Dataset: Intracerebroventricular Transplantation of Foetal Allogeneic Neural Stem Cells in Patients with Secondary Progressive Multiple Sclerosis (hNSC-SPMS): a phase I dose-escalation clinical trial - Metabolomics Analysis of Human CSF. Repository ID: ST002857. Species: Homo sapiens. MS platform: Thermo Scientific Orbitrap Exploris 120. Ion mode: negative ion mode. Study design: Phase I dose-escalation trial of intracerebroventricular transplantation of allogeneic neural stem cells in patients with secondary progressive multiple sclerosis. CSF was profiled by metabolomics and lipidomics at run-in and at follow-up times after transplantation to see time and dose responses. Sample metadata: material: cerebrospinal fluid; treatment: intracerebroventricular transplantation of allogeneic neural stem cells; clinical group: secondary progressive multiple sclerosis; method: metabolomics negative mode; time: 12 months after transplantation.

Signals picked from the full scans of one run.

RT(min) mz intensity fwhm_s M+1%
3.23 874.1429 7.8e4 2 -
3.24 135.8948 4.7e5 3 -
3.24 125.9003 1.4e5 12 -
3.24 569.3285 8.5e4 3 -
3.25 400.3069 9.0e5 2 20
3.25 80.9169 4.9e5 19 -
3.25 639.5572 3.5e5 2 54
3.25 613.5415 3.0e5 2 41
3.25 533.3519 1.6e5 4 40
3.25 701.1646 1.4e5 3 49
3.25 742.5394 9.7e4 2 -
3.25 679.5480 6.9e4 2 -
3.25 657.1386 9.2e5 2 53
3.25 377.0039 8.4e5 2 18
3.25 509.0642 5.0e5 2 33
3.25 567.0883 4.3e5 2 54
3.25 587.3394 3.5e5 2 30
3.25 725.1257 1.9e5 2 66
3.25 304.9642 1.9e5 2 -
3.25 583.2566 1.4e5 2 -
3.25 653.4592 1.2e5 1 -
3.25 453.0368 1.1e5 1 -
3.25 599.0598 1.1e5 2 -
3.25 727.0743 1.1e5 1 -
3.25 768.5316 8.5e4 5 -
3.25 535.0982 7.9e4 2 -
3.25 776.5604 7.0e4 2 -
3.26 136.8917 1.1e6 3 -
3.26 731.1207 3.0e5 2 44
3.26 669.1203 3.0e5 2 51
3.26 539.0936 2.6e5 1 -
3.26 677.5497 1.9e5 2 -
3.26 875.4934 1.2e5 2 51
3.26 137.8919 1.1e5 3 -
3.26 750.5445 9.6e4 2 -
3.26 84.9512 7.0e4 4 -
3.26 789.0356 8.8e5 2 -
3.26 790.0360 7.7e5 1 71
3.26 717.1054 5.7e5 2 58
3.26 429.2131 2.2e5 1 -
3.26 597.0812 1.4e5 2 -
3.26 705.0973 1.4e5 2 -
3.26 793.5342 1.0e5 3 -
3.26 437.0245 9.4e4 2 -
3.26 168.9894 9.1e4 10 -
3.26 850.4904 6.5e4 13 -
3.26 819.5513 6.3e4 3 -
3.27 241.0726 6.4e4 4 -
3.27 391.3060 4.1e5 2 16
3.27 307.2644 8.1e4 1 -
3.27 872.1452 6.8e4 1 -
3.27 298.1564 6.4e4 2 -
3.27 681.2211 1.2e5 1 -
3.27 248.5817 1.1e5 2 -
3.27 121.0295 8.0e4 2 -
3.27 425.1854 7.7e4 1 -
3.28 821.1163 2.6e5 4 69
3.28 127.8974 7.5e4 7 -
3.28 366.2220 7.2e4 1 -
3.28 656.1419 1.3e5 1 -
3.28 884.1115 8.7e4 2 90
3.28 171.1026 6.5e4 2 -
3.29 857.0931 6.9e5 2 74
3.29 92.0212 2.5e5 2 -
3.29 261.9846 6.6e4 1 -
3.29 159.9424 1.6e5 4 -
3.29 636.1281 9.7e4 2 -
3.30 598.1169 5.3e5 5 -
3.30 136.8632 2.5e5 17 -
3.30 160.9375 2.2e5 17 -
3.30 116.9724 1.2e5 3 -
3.31 225.0620 1.3e6 2 -
3.31 159.9393 1.1e6 11 -
3.31 150.0092 4.8e5 2 -
3.31 99.9257 3.8e5 15 -
3.31 806.1043 2.6e5 3 -
3.31 317.0546 2.3e5 2 -
3.31 959.1503 2.1e5 3 -
3.31 74.9901 2.0e5 2 -
3.31 743.1932 1.9e5 3 -
3.31 118.9183 1.6e5 4 -
3.31 243.0535 1.6e5 2 -
3.31 226.0618 1.5e5 2 -
3.31 241.0390 1.4e5 3 -
3.31 642.1257 8.1e4 2 -
3.31 387.0972 1.3e6 2 23
3.31 74.9907 8.8e5 2 -
3.31 669.1751 5.2e5 2 54
3.31 956.1508 5.0e5 3 94
3.31 275.0544 4.2e5 2 -
3.31 641.1070 4.2e5 2 61
3.31 127.0012 2.2e5 1 -
3.31 226.0248 2.1e5 2 -
3.31 277.0513 2.0e5 4 -
3.31 285.0829 1.7e5 1 -
3.31 433.1029 1.2e5 2 -
3.32 93.0013 3.8e5 2 -
3.32 640.1284 2.9e5 4 -
3.32 652.1594 2.8e5 2 -
3.32 316.0572 2.5e5 2 -
